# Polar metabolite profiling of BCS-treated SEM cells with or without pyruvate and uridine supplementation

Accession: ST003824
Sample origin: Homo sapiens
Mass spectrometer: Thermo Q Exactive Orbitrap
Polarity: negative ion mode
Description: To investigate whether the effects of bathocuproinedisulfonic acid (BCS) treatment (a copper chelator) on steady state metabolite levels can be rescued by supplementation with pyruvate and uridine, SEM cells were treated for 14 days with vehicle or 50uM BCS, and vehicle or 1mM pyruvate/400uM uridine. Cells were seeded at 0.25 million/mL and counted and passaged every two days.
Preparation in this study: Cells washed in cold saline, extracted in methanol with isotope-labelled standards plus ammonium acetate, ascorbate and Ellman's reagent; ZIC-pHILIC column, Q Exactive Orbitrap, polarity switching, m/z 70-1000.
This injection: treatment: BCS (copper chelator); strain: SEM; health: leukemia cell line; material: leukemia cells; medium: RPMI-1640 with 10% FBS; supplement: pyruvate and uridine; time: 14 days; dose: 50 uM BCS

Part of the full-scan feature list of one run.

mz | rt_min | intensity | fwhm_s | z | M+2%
121.029 | 12.49 | 8.4e5 | 68 | - | -
226.018 | 12.49 | 6.6e5 | 21 | - | -
212.002 | 12.49 | 6.4e5 | 31 | - | -
304.079 | 12.49 | 3.5e5 | 9 | 1 | -
205.160 | 12.49 | 1.1e5 | 320 | - | -
286.068 | 12.49 | 1.0e5 | 8 | - | -
259.961 | 12.49 | 9.2e4 | 11 | - | -
166.040 | 12.49 | 8.6e4 | 323 | - | -
276.982 | 12.49 | 8.5e4 | 11 | - | -
133.087 | 12.49 | 7.7e4 | 321 | - | -
116.080 | 12.49 | 7.6e4 | 315 | - | -
221.082 | 12.49 | 6.3e4 | 5 | - | -
326.061 | 12.49 | 6.1e4 | 6 | - | -
233.030 | 12.49 | 5.8e4 | 6 | - | -
224.028 | 12.49 | 5.7e4 | 6 | - | -
142.051 | 12.49 | 5.7e4 | 79 | - | -
319.031 | 12.52 | 3.0e5 | 11 | - | -
145.051 | 12.52 | 2.0e5 | 323 | - | -
83.014 | 12.52 | 1.6e5 | 116 | - | -
171.066 | 12.52 | 1.6e5 | 336 | - | -
130.023 | 12.52 | 1.4e5 | 12 | - | -
174.012 | 12.52 | 1.3e5 | 14 | - | -
88.988 | 12.52 | 9.3e4 | 29 | - | -
114.020 | 12.52 | 9.0e4 | 326 | - | -
199.134 | 12.52 | 7.9e4 | 315 | - | -
263.475 | 12.52 | 5.9e4 | 5 | - | -
351.057 | 12.54 | 1.2e5 | 11 | 1 | -
364.991 | 12.54 | 2.1e5 | 15 | - | -
286.919 | 12.54 | 1.9e5 | 192 | 1 | -
185.155 | 12.54 | 1.6e5 | 342 | - | -
349.041 | 12.54 | 1.4e5 | 12 | - | -
339.057 | 12.54 | 1.1e5 | 9 | - | -
213.186 | 12.54 | 1.1e5 | 323 | - | -
175.032 | 12.54 | 8.9e4 | 12 | - | -
161.046 | 12.54 | 8.1e4 | 315 | - | -
359.043 | 12.54 | 7.6e4 | 5 | - | -
103.004 | 12.54 | 6.4e4 | 125 | - | -
170.008 | 12.54 | 5.9e4 | 37 | - | -
163.062 | 12.57 | 9.7e4 | 320 | - | -
187.061 | 12.57 | 6.3e4 | 314 | - | -
171.987 | 12.57 | 6.1e4 | 18 | - | -
187.098 | 12.60 | 1.3e5 | 323 | - | -
461.057 | 12.60 | 1.1e5 | 14 | - | -
117.056 | 12.60 | 5.8e4 | 318 | - | -
115.076 | 12.62 | 7.9e5 | 46 | - | -
173.082 | 12.62 | 9.3e4 | 327 | - | -
130.051 | 12.62 | 6.0e4 | 309 | - | -
159.066 | 12.65 | 9.6e4 | 318 | - | -
175.017 | 12.65 | 6.1e4 | 9 | - | -
422.087 | 12.67 | 1.2e5 | 9 | 1 | -
516.965 | 12.67 | 5.8e4 | 19 | - | -
112.988 | 12.67 | 2.9e5 | 11 | - | -
200.174 | 12.67 | 6.8e4 | 317 | - | -
177.029 | 12.70 | 1.2e5 | 114 | - | -
565.098 | 12.70 | 9.1e4 | 27 | - | -
503.981 | 12.70 | 7.2e4 | 19 | 1 | -
175.032 | 12.70 | 6.7e4 | 12 | - | -
183.103 | 12.72 | 8.1e4 | 318 | - | -
179.056 | 12.72 | 7.2e4 | 111 | - | -
116.983 | 12.75 | 1.0e6 | 20 | 1 | -
137.024 | 12.75 | 8.7e4 | 323 | - | -
217.018 | 12.78 | 2.2e5 | 20 | 1 | -
159.103 | 12.78 | 5.9e4 | 317 | - | -
337.041 | 12.80 | 1.1e5 | 12 | - | -
198.004 | 12.80 | 1.1e6 | 65 | - | -
169.014 | 12.80 | 9.7e4 | 17 | - | -
124.016 | 12.80 | 6.1e4 | 17 | - | -
172.025 | 12.83 | 7.5e5 | 23 | 1 | -
125.024 | 12.83 | 4.3e5 | 22 | 1 | -
97.029 | 12.83 | 1.0e5 | 28 | - | -
392.047 | 12.85 | 3.4e5 | 23 | - | -
127.076 | 12.85 | 8.9e4 | 321 | - | -
163.113 | 12.85 | 6.1e4 | 315 | - | -
199.008 | 12.88 | 9.3e4 | 68 | - | -
80.965 | 12.91 | 4.7e5 | 8 | - | -
172.142 | 12.93 | 5.7e4 | 312 | - | -
312.036 | 12.96 | 8.3e5 | 14 | 1 | 1
99.009 | 12.96 | 4.8e5 | 133 | - | -
499.849 | 12.96 | 1.4e5 | 14 | 1 | 38
497.848 | 12.96 | 1.2e5 | 9 | 1 | -
356.026 | 12.96 | 1.1e5 | 14 | - | -
496.849 | 12.96 | 9.0e4 | 14 | - | -
493.849 | 12.96 | 8.5e4 | 11 | - | -
271.472 | 12.96 | 6.6e4 | 16 | - | -
162.893 | 12.98 | 3.3e5 | 31 | - | -
160.893 | 12.98 | 2.3e5 | 31 | - | -
156.895 | 12.98 | 2.0e5 | 29 | - | -
579.028 | 12.98 | 1.6e5 | 10 | 1 | -
161.894 | 12.98 | 1.4e5 | 31 | - | -
418.872 | 12.98 | 1.1e5 | 22 | - | -
350.045 | 12.98 | 7.2e4 | 14 | - | -
420.873 | 12.98 | 6.7e4 | 18 | - | -
495.848 | 12.98 | 6.0e4 | 9 | - | -
414.888 | 12.98 | 5.7e4 | 20 | - | -
419.871 | 13.00 | 9.9e4 | 20 | - | -
415.873 | 13.00 | 8.1e4 | 22 | - | -
240.871 | 13.01 | 8.8e5 | 26 | - | -
238.870 | 13.01 | 6.1e5 | 26 | - | -
237.871 | 13.01 | 5.7e5 | 27 | - | -
234.872 | 13.01 | 5.1e5 | 26 | - | -
521.983 | 13.01 | 4.1e5 | 18 | - | -
242.873 | 13.01 | 3.3e5 | 27 | - | -
159.894 | 13.01 | 2.2e5 | 33 | - | -
543.951 | 13.01 | 2.1e5 | 20 | 1 | 16
421.872 | 13.01 | 1.5e5 | 19 | 1 | 45
158.893 | 13.01 | 1.3e5 | 34 | - | -
318.848 | 13.01 | 1.1e5 | 27 | - | -
316.847 | 13.01 | 7.2e4 | 30 | - | -
349.041 | 13.03 | 5.0e5 | 14 | - | -
239.871 | 13.03 | 3.2e5 | 31 | - | -
164.895 | 13.06 | 1.3e5 | 34 | - | -
315.848 | 13.06 | 8.0e4 | 28 | - | -
189.004 | 13.09 | 1.2e6 | 11 | 1 | -
236.870 | 13.09 | 3.6e5 | 26 | - | -
522.986 | 13.09 | 6.1e4 | 18 | - | -
80.965 | 13.11 | 3.8e5 | 8 | - | -
229.959 | 13.11 | 2.0e5 | 20 | - | -
146.025 | 13.11 | 8.0e4 | 314 | - | -
208.976 | 13.11 | 6.4e4 | 11 | - | -
347.026 | 13.16 | 3.1e5 | 14 | 1 | -
116.035 | 13.22 | 8.4e4 | 317 | - | -
118.041 | 13.29 | 9.3e4 | 324 | - | -
215.997 | 13.32 | 9.3e4 | 16 | - | -
136.964 | 13.34 | 9.4e4 | 23 | - | -
127.004 | 13.42 | 5.4e5 | 25 | 1 | -
129.019 | 13.50 | 7.4e5 | 14 | - | -
231.948 | 13.50 | 1.2e5 | 14 | - | -
115.076 | 13.53 | 7.5e5 | 29 | - | -
121.029 | 13.53 | 7.3e5 | 34 | - | -
113.061 | 13.53 | 7.3e4 | 320 | - | -
153.112 | 13.55 | 1.3e5 | 22 | - | -
185.987 | 13.58 | 5.9e4 | 130 | - | -
112.988 | 13.60 | 2.6e5 | 8 | - | -
345.058 | 13.62 | 1.6e5 | 11 | 1 | -
159.528 | 13.63 | 9.6e4 | 11 | - | -
177.092 | 13.63 | 9.4e4 | 318 | - | -
663.116 | 13.65 | 9.0e4 | 8 | - | -
342.045 | 13.65 | 5.6e5 | 11 | 1 | 3
240.051 | 13.65 | 3.4e5 | 9 | 1 | -
110.025 | 13.65 | 3.0e5 | 399 | - | -
364.027 | 13.65 | 1.6e5 | 11 | - | -
447.942 | 13.65 | 1.2e5 | 10 | 1 | 52
216.051 | 13.65 | 1.1e5 | 11 | - | -
445.941 | 13.65 | 8.8e4 | 9 | - | -
424.036 | 13.65 | 7.7e4 | 10 | - | -
444.942 | 13.65 | 7.7e4 | 9 | - | -
502.013 | 13.67 | 6.9e4 | 8 | 1 | -
685.100 | 13.67 | 5.7e4 | 8 | 1 | -
441.943 | 13.68 | 7.6e4 | 9 | - | -
289.020 | 13.71 | 8.2e4 | 12 | - | -
516.966 | 13.71 | 8.0e4 | 17 | - | -
358.018 | 13.71 | 6.1e4 | 11 | - | -
112.988 | 13.73 | 2.1e5 | 8 | - | -
129.019 | 13.81 | 7.7e5 | 70 | - | -
80.965 | 13.81 | 4.2e5 | 56 | - | -
121.029 | 13.91 | 6.8e5 | 9 | - | -
178.060 | 14.02 | 9.7e4 | 23 | - | -
235.079 | 14.02 | 7.7e4 | 24 | - | -
112.988 | 14.04 | 2.0e5 | 5 | - | -
229.976 | 14.04 | 1.2e5 | 82 | - | -
131.083 | 14.07 | 4.6e5 | 20 | - | -
93.019 | 14.07 | 6.8e4 | 40 | - | -
195.086 | 14.09 | 2.5e5 | 22 | - | -
347.026 | 14.09 | 1.9e5 | 18 | 1 | -
379.207 | 14.11 | 1.0e5 | 15 | - | -
183.113 | 14.12 | 1.2e6 | 20 | - | -
138.093 | 14.12 | 1.9e5 | 20 | - | -
205.094 | 14.12 | 1.2e5 | 22 | - | -
369.198 | 14.12 | 1.2e5 | 15 | 1 | -
182.109 | 14.12 | 6.3e4 | 22 | - | -
199.098 | 14.14 | 8.6e4 | 321 | - | -
198.954 | 14.14 | 8.2e4 | 266 | - | -
121.029 | 14.17 | 7.7e5 | 18 | - | -
112.988 | 14.17 | 2.3e5 | 14 | - | -
115.076 | 14.20 | 7.7e5 | 64 | - | -
144.111 | 14.22 | 8.8e4 | 320 | - | -
80.965 | 14.27 | 4.0e5 | 37 | - | -
194.906 | 14.35 | 4.7e5 | 45 | - | -
272.883 | 14.35 | 1.4e5 | 30 | - | -
121.029 | 14.38 | 6.6e5 | 8 | - | -
116.928 | 14.38 | 3.8e5 | 40 | - | -
195.906 | 14.38 | 8.4e4 | 42 | - | -
442.932 | 14.40 | 6.8e4 | 16 | - | -
112.988 | 14.48 | 1.8e5 | 9 | - | -
254.982 | 14.51 | 3.1e5 | 13 | 1 | -
121.029 | 14.56 | 6.4e5 | 9 | - | -
258.921 | 14.79 | 1.2e5 | 253 | - | -
149.009 | 14.82 | 8.2e4 | 175 | - | -
213.999 | 14.84 | 1.3e5 | 193 | - | -
112.988 | 14.87 | 2.1e5 | 12 | - | -
254.981 | 15.00 | 8.8e4 | 13 | - | -
112.988 | 15.02 | 1.8e5 | 8 | - | -
112.988 | 15.13 | 2.2e5 | 5 | - | -
105.019 | 15.21 | 3.6e5 | 8 | - | -
213.982 | 15.21 | 3.5e5 | 25 | - | -
112.988 | 15.21 | 1.9e5 | 6 | - | -
238.892 | 15.21 | 1.1e5 | 17 | - | -
378.988 | 15.23 | 1.0e5 | 17 | - | -
109.041 | 15.23 | 6.2e4 | 269 | - | -
129.019 | 15.26 | 5.8e5 | 6 | - | -
